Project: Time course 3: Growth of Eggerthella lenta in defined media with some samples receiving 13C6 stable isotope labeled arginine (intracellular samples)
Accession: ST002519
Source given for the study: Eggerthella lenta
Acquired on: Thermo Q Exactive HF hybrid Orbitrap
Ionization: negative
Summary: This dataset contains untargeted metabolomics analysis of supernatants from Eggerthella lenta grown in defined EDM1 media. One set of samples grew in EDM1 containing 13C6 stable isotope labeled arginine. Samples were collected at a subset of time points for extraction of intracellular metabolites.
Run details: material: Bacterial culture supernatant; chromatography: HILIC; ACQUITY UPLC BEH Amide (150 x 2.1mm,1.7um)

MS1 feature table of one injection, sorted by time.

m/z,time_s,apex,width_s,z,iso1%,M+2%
155.8657,360,8.7e3,7,-,-,-
296.9979,360,8.5e3,7,-,-,-
162.8012,361,2.2e4,19,-,-,-
117.0751,361,1.1e4,29,-,-,-
132.8398,361,1.1e4,45,-,-,-
298.9428,361,8.8e3,40,-,-,-
189.8084,362,2.2e4,8,-,-,-
118.9268,362,1.5e4,13,-,-,-
301.8633,362,8.4e3,10,-,-,-
407.8270,362,8.2e3,6,-,-,-
134.8364,362,7.7e3,24,-,-,-
124.8856,362,7.5e3,6,-,-,-
183.0331,362,7.3e3,7,-,-,-
140.9861,363,7.0e4,7,-,-,-
342.8778,363,1.0e4,4,-,-,-
184.9157,363,1.0e4,7,-,-,-
213.0875,363,8.5e3,9,-,-,-
132.0302,363,8.4e3,12,-,-,-
146.0248,363,8.3e3,12,-,-,-
141.9857,363,7.7e3,5,-,-,-
299.0179,363,7.7e3,3,-,-,-
100.9610,363,7.7e3,9,-,-,-
169.8740,363,7.1e3,12,-,-,-
232.8537,363,1.2e4,27,-,-,-
214.9355,363,1.2e4,8,-,-,-
163.9083,363,1.1e4,13,-,-,-
119.9075,363,1.1e4,20,-,-,-
213.0733,363,1.0e4,13,-,-,-
297.8274,363,8.8e3,15,-,-,-
164.7973,363,7.1e3,5,-,-,-
212.1297,364,1.7e4,7,-,-,-
215.0101,364,8.5e3,12,-,-,-
130.9574,366,1.2e4,31,-,-,-
88.0405,366,3.1e4,125,-,-,-
128.0380,366,1.1e4,17,-,-,-
119.0250,366,9.4e3,6,-,-,-
368.7815,366,8.3e3,8,-,-,-
174.8872,366,7.7e3,8,-,-,-
189.8663,367,2.0e4,13,-,-,-
274.8907,368,1.1e4,32,-,-,-
222.8502,368,9.6e3,10,-,-,-
186.9340,368,8.6e3,12,-,-,-
138.9876,368,8.6e3,8,-,-,-
265.8857,368,8.2e3,19,-,-,-
159.0663,368,7.6e3,7,-,-,-
218.9637,368,7.4e3,7,-,-,-
241.9097,368,7.2e3,5,-,-,-
140.9861,368,6.6e4,5,-,-,-
214.9393,368,1.9e4,11,-,-,-
214.8240,368,1.6e4,7,-,-,-
143.0543,368,1.4e4,67,-,-,-
233.9363,368,1.0e4,20,-,-,-
361.8748,368,7.5e3,5,-,-,-
61.9796,369,5.2e4,12,-,-,-
91.0203,369,4.7e4,8,-,-,-
61.9976,369,4.4e4,5,-,-,-
212.0634,369,1.3e4,22,-,-,-
229.9731,369,1.1e4,10,-,-,-
335.8621,369,9.0e3,12,-,-,-
269.8452,369,8.5e3,9,-,-,-
130.9923,369,8.2e3,9,-,-,-
157.8720,369,7.2e3,5,-,-,-
138.8602,370,3.9e4,41,-,-,-
189.9080,370,2.5e4,10,-,-,-
160.8809,370,2.2e4,16,-,-,-
168.0302,370,1.2e4,33,-,-,-
119.0248,370,1.1e4,20,-,-,-
125.8990,370,1.0e4,13,-,-,-
145.9308,370,7.6e3,18,-,-,-
296.9195,370,7.1e3,6,-,-,-
124.8912,371,1.7e4,42,-,-,-
117.0557,371,1.1e4,32,-,-,-
209.8819,371,8.1e3,16,-,-,-
116.9518,371,7.0e3,7,-,-,-
187.9098,372,4.3e4,10,-,-,-
113.0079,372,1.9e4,31,-,-,-
116.9961,372,1.5e4,11,-,-,-
235.9537,372,1.3e4,24,-,-,-
147.9630,372,1.2e4,15,-,-,-
182.9889,372,1.2e4,9,-,-,-
250.8844,372,9.7e3,8,-,-,-
213.0877,372,9.4e3,6,-,-,-
100.0405,372,1.2e4,13,-,-,-
342.8777,372,8.6e3,8,-,-,-
90.9873,373,5.3e4,7,-,-,-
160.8043,374,2.9e4,15,-,-,-
191.8628,374,1.6e4,9,-,-,-
146.9707,374,1.4e4,10,-,-,-
187.0977,374,1.3e4,34,-,-,-
254.9186,374,1.1e4,22,-,-,-
192.9331,374,9.5e3,25,-,-,-
187.8442,374,9.2e3,12,-,-,-
358.8472,374,7.1e3,3,-,-,-
179.9028,374,1.6e4,88,-,-,-
184.9157,374,8.8e3,9,-,-,-
228.9047,374,8.2e3,5,-,-,-
121.9440,375,3.9e4,43,-,-,-
132.8959,375,1.4e4,41,-,-,-
332.8047,375,1.3e4,29,-,-,-
100.9049,375,1.2e4,16,-,-,-
170.0459,375,1.2e4,8,-,-,-
85.0044,375,1.1e4,57,-,-,-
146.0247,375,9.6e3,8,-,-,-
170.9443,375,9.5e3,10,-,-,-
389.8110,375,7.7e3,12,-,-,-
95.9762,376,1.1e4,4,-,-,-
158.0459,376,9.9e3,11,-,-,-
388.7662,376,8.2e3,7,-,-,-
187.8122,377,5.2e4,12,-,-,-
189.8102,377,3.4e4,30,-,-,-
162.8005,377,2.7e4,15,-,-,-
108.0456,377,1.0e4,20,-,-,-
233.1044,377,8.5e3,6,-,-,-
121.0044,377,7.7e3,7,-,-,-
410.8402,377,8.6e3,21,-,-,-
407.8262,377,8.6e3,8,-,-,-
136.8941,377,8.1e3,8,-,-,-
187.8702,379,2.7e4,20,-,-,-
159.8787,379,1.4e4,48,-,-,-
241.9063,379,1.0e4,5,-,-,-
372.8084,379,9.7e3,7,-,-,-
190.8886,379,9.4e3,8,-,-,-
425.8140,379,8.7e3,9,-,-,-
98.9721,379,7.7e3,9,-,-,-
190.8818,379,7.4e3,4,-,-,-
214.8248,379,1.7e4,7,-,-,-
187.8751,379,1.5e4,33,-,-,-
83.0252,379,1.3e4,14,-,-,-
112.9646,379,1.2e4,7,-,-,-
132.8408,379,9.5e3,4,-,-,-
160.8392,380,2.7e4,7,-,-,-
214.9369,380,2.1e4,16,-,-,-
112.0404,380,1.2e4,12,-,-,-
163.9083,380,7.5e3,7,-,-,-
114.9898,380,7.3e3,6,-,-,-
169.8739,380,7.2e3,4,-,-,-
212.1311,381,2.1e4,12,-,-,-
146.9985,381,2.1e4,16,-,-,-
174.9265,381,1.0e4,9,-,-,-
316.9096,382,8.8e3,10,-,-,-
210.0595,382,7.5e3,4,-,-,-
94.9252,382,2.3e4,50,-,-,-
242.8996,382,1.1e4,12,-,-,-
125.0356,382,8.2e3,15,-,-,-
187.8146,383,6.1e4,11,-,-,-
104.0354,383,5.3e4,160,-,-,-
160.8049,383,3.8e4,11,-,-,-
189.8109,383,3.7e4,11,-,-,-
212.0174,383,1.9e4,14,-,-,-
240.8556,383,1.8e4,18,-,-,-
112.9635,383,1.7e4,26,-,-,-
117.0213,383,1.6e4,15,-,-,-
116.9959,383,1.5e4,13,-,-,-
158.0460,383,1.3e4,9,-,-,-
122.0247,383,1.3e4,14,-,-,-
375.8451,383,1.3e4,38,-,-,-
175.0013,383,1.3e4,51,-,-,-
135.9451,383,1.1e4,18,-,-,-
384.8621,383,1.0e4,20,-,-,-
400.7921,383,7.7e3,6,-,-,-
173.0820,383,7.7e3,6,-,-,-
168.9866,383,7.2e3,6,-,-,-
142.8685,384,1.2e4,32,-,-,-
250.8845,384,1.0e4,22,-,-,-
197.8523,384,1.0e4,13,-,-,-
112.0234,384,7.9e3,9,-,-,-
136.8942,384,7.6e3,7,-,-,-
189.9083,385,3.1e4,9,-,-,-
212.1331,385,1.8e4,18,-,-,-
134.8945,385,1.7e4,8,-,-,-
65.0145,385,1.1e4,15,-,-,-
342.8776,385,9.6e3,6,-,-,-
326.9036,385,4.4e4,55,-,-,-
92.9200,385,2.4e4,51,-,-,-
381.9153,385,1.9e4,14,-,-,-
394.8912,385,1.6e4,24,-,-,-
215.0745,385,1.3e4,18,-,-,-
262.8540,385,1.2e4,24,-,-,-
215.0100,385,1.2e4,14,-,-,-
375.8162,385,1.1e4,7,-,-,-
100.0405,385,1.1e4,9,-,-,-
357.8263,385,9.2e3,15,-,-,-
102.9569,386,6.6e4,51,-,-,-
408.8235,386,4.5e4,45,-,-,-
94.9807,386,4.0e4,60,-,-,-
398.7949,386,2.7e4,23,-,-,-
264.9475,386,2.7e4,33,-,-,-
91.0076,386,2.1e4,4,-,-,-
191.8627,386,1.7e4,4,-,-,-
364.8726,386,1.6e4,40,-,-,-
472.8342,386,1.6e4,39,-,-,-
384.8466,386,1.5e4,55,-,-,-
228.9049,386,1.1e4,4,-,-,-
159.0665,386,8.8e3,8,-,-,-
160.9355,386,8.6e3,6,-,-,-
212.0635,387,1.2e4,13,-,-,-
92.0255,387,1.1e4,25,-,-,-
248.9606,387,1.1e4,40,-,-,-
229.9732,387,1.0e4,12,-,-,-
342.8528,387,9.5e3,36,-,-,-
74.0248,387,1.9e4,40,-,-,-
168.9811,387,1.8e4,31,-,-,-
331.9328,388,3.6e4,69,-,-,-
187.8711,388,3.1e4,16,-,-,-
212.0198,388,1.9e4,25,-,-,-
118.0299,388,1.7e4,13,-,-,-
127.0149,388,1.1e4,40,-,-,-
119.0247,388,8.3e3,8,-,-,-
227.8945,388,7.0e3,6,-,-,-
187.9101,389,5.5e4,4,-,-,-
138.9069,389,4.0e4,26,-,-,-
160.8810,389,3.9e4,4,-,-,-
162.8790,389,3.5e4,9,-,-,-
248.8873,389,3.4e4,47,-,-,-
173.0043,389,3.1e4,45,-,-,-
174.9562,389,3.0e4,67,-,-,-
316.8747,389,2.3e4,35,-,-,-
462.8057,389,1.6e4,26,-,-,-
214.9392,389,1.6e4,17,-,-,-
113.0079,389,1.5e4,13,-,-,-
453.8612,389,1.3e4,34,-,-,-
210.0596,389,1.1e4,9,-,-,-
128.0099,389,1.1e4,6,-,-,-
94.9171,389,9.9e3,16,-,-,-
388.7662,389,8.8e3,6,-,-,-
189.8661,390,2.9e4,28,-,-,-
170.0459,390,1.2e4,15,-,-,-
124.8857,390,1.2e4,30,-,-,-
205.9235,390,9.0e3,3,-,-,-
482.7904,390,8.8e3,9,-,-,-
132.8394,390,1.7e4,20,-,-,-
100.9046,390,1.3e4,9,-,-,-
145.9310,390,8.1e3,7,-,-,-
184.9160,390,7.6e3,7,-,-,-
145.8622,391,3.9e4,34,-,-,-
92.9280,391,3.4e4,46,-,-,-
104.9539,391,2.1e4,45,-,-,-
168.8756,391,2.0e4,22,-,-,-
146.9687,391,1.7e4,7,-,-,-
232.7641,391,1.6e4,10,-,-,-
208.9348,391,1.6e4,20,-,-,-
230.8822,391,1.4e4,19,-,-,-
161.8758,391,1.2e4,32,-,-,-
218.9636,391,1.1e4,25,-,-,-
163.9083,391,7.7e3,6,-,-,-
187.9073,392,6.2e4,9,-,-,-
187.8531,392,3.9e4,31,-,-,-
189.9050,392,3.8e4,11,-,-,-
378.8108,392,3.0e4,19,-,-,-
330.8074,392,2.9e4,22,-,-,-
366.7840,392,1.8e4,17,-,-,-
117.0423,392,1.6e4,30,-,-,-
171.8712,392,1.6e4,25,-,-,-
386.8736,392,1.5e4,15,-,-,-
306.7728,392,1.4e4,10,-,-,-
164.8754,392,1.4e4,12,-,-,-
128.0620,392,1.4e4,40,-,-,-
358.8468,392,1.2e4,24,-,-,-
191.9283,392,1.1e4,12,-,-,-
333.8961,392,1.1e4,18,-,-,-
236.9009,392,9.8e3,4,-,-,-
417.8058,392,9.2e3,8,-,-,-
317.8401,392,8.8e3,6,-,-,-
155.0463,392,7.5e3,4,-,-,-
135.0312,392,7.4e3,5,-,-,-
367.8626,392,1.0e4,11,-,-,-
90.9998,393,1.8e4,11,-,-,-
404.8467,393,1.1e4,33,-,-,-
136.0404,393,1.0e4,19,-,-,-
232.9254,393,8.7e3,7,-,-,-
138.8602,394,5.2e4,25,-,-,-
385.8740,394,4.2e4,53,-,-,-
98.9069,394,3.6e4,25,-,-,-
172.9580,394,3.0e4,18,-,-,-
238.8584,394,2.8e4,46,-,-,-
403.8789,394,1.9e4,37,-,-,-
130.8751,394,1.8e4,28,-,-,-
240.8710,394,1.7e4,13,-,-,-
387.8428,394,1.5e4,24,-,-,-
316.8016,394,1.5e4,12,-,-,-
125.8996,394,1.5e4,9,-,-,-
272.8831,394,1.3e4,12,-,-,-
112.0517,394,1.2e4,10,-,-,-
374.8174,394,1.0e4,12,-,-,-
90.9881,395,5.0e4,6,-,-,-
160.8059,395,4.4e4,11,-,-,-
340.8360,395,4.3e4,77,-,-,-
61.9797,395,4.3e4,12,-,-,-
123.9020,395,4.3e4,52,-,-,-
139.8728,395,3.2e4,27,-,-,-
162.8312,395,2.1e4,9,-,-,-
112.9637,395,1.6e4,12,-,-,-
191.8629,395,1.4e4,8,-,-,-
320.7787,395,1.3e4,8,-,-,-
128.0378,395,1.3e4,16,-,-,-
82.9720,395,1.3e4,18,-,-,-
215.0100,395,1.0e4,3,-,-,-
108.9357,395,9.9e3,11,-,-,-
162.8025,395,4.1e4,11,-,-,-
326.8304,395,2.4e4,21,-,-,-
164.7978,395,1.4e4,6,-,-,-
234.7618,395,1.0e4,12,-,-,-
124.0404,395,9.6e3,7,-,-,-
400.7925,395,9.3e3,8,-,-,-
353.8964,395,7.9e3,5,-,-,-
157.8721,395,7.8e3,8,-,-,-
165.8367,396,3.0e4,20,-,-,-
213.0732,396,8.2e3,11,-,-,-
174.8649,397,3.2e4,23,-,-,-
332.8052,397,1.5e4,8,-,-,-
92.0255,397,9.2e3,7,-,-,-
121.0295,398,5.1e4,54,-,-,-
376.8127,398,4.9e4,52,-,-,-
187.9093,398,4.7e4,6,-,-,-
162.8780,398,3.9e4,6,-,-,-
189.9071,398,2.8e4,7,-,-,-
113.0078,398,1.4e4,10,-,-,-
164.8757,398,1.3e4,5,-,-,-
260.8161,398,3.4e4,15,-,-,-
361.8745,398,2.9e4,9,-,-,-
393.8500,398,1.9e4,35,-,-,-
159.8453,398,1.9e4,8,-,-,-
127.8703,398,1.7e4,25,-,-,-
368.7816,398,1.0e4,12,-,-,-
337.8441,398,8.7e3,7,-,-,-
207.8369,399,6.4e4,23,-,-,-
339.8385,399,5.5e4,26,-,-,-
170.8334,399,4.9e4,15,-,-,-
172.8304,399,2.7e4,13,-,-,-
209.8340,399,2.3e4,5,-,-,-
341.8361,399,2.1e4,20,-,-,-
337.8881,399,1.5e4,20,-,-,-
64.4553,399,1.5e4,23,-,-,-
174.8289,399,1.4e4,8,-,-,-
205.8398,400,6.7e4,24,-,-,-
301.8633,400,4.9e4,16,-,-,-
313.8379,400,4.0e4,22,-,-,-
218.8765,400,3.7e4,17,-,-,-
217.8500,400,2.4e4,6,-,-,-
268.8481,400,1.9e4,24,-,-,-
222.8503,400,1.5e4,27,-,-,-
345.8256,400,1.4e4,6,-,-,-
352.8812,400,1.3e4,12,-,-,-
338.8412,400,1.1e4,45,-,-,-
261.8133,400,5.7e4,22,-,-,-
173.8289,400,3.5e4,12,-,-,-
239.8519,400,2.7e4,15,-,-,-
368.8579,400,1.8e4,13,-,-,-
184.8768,400,1.6e4,26,-,-,-
136.8946,400,1.3e4,13,-,-,-
238.9243,400,1.1e4,7,-,-,-
90.9871,401,3.8e4,6,-,-,-
193.8543,401,1.4e4,12,-,-,-
220.8731,401,1.3e4,10,-,-,-
228.9047,401,1.2e4,11,-,-,-
232.8535,402,5.2e4,10,1,18,64
323.9008,402,4.3e4,15,-,-,-
182.8714,402,3.5e4,21,-,-,-
211.8855,402,2.4e4,32,-,-,-
358.8813,402,1.5e4,12,-,-,-
264.8894,402,1.1e4,5,-,-,-
243.8815,402,1.1e4,7,-,-,-
229.9374,403,5.5e4,14,-,-,-
284.8382,403,5.5e4,12,-,-,-
196.8771,403,4.4e4,11,-,-,-
248.9220,403,4.1e4,16,-,-,-
226.9094,403,3.8e4,17,-,-,-
255.9271,403,3.5e4,16,-,-,-
263.8557,403,3.0e4,12,-,-,-
233.9361,403,2.3e4,15,-,-,-
220.8534,403,2.2e4,10,-,-,-
220.8452,403,2.2e4,22,-,-,-
241.8489,403,2.2e4,13,-,-,-
198.8743,403,1.7e4,9,-,-,-
257.8930,403,1.6e4,4,-,-,-
63.9561,403,1.4e4,21,-,-,-
242.8825,403,1.4e4,8,-,-,-
322.9041,403,1.4e4,11,-,-,-
186.9341,403,1.3e4,6,-,-,-
231.9983,403,1.2e4,8,-,-,-
157.9313,403,1.2e4,12,-,-,-
266.8510,404,3.4e4,11,-,-,-
168.8363,404,3.1e4,12,-,-,-
281.8541,404,2.1e4,28,-,-,-
174.8872,404,2.0e4,26,-,-,-
343.8287,404,1.6e4,9,-,-,-
333.8387,404,1.2e4,15,-,-,-
203.9292,404,1.2e4,7,-,-,-
158.0459,404,1.2e4,9,-,-,-
183.0824,404,7.6e3,9,-,-,-
279.8569,404,5.4e4,33,-,-,-
132.9001,404,4.5e4,4,-,-,-
216.8811,404,4.3e4,12,-,-,-
271.9214,404,3.2e4,32,-,-,-
224.8272,404,2.0e4,21,-,-,-
257.7434,404,1.5e4,12,-,-,-
257.8982,404,1.1e4,12,-,-,-
223.8396,405,4.0e4,26,-,-,-
389.8111,405,2.2e4,21,-,-,-
181.8377,405,1.1e4,22,-,-,-
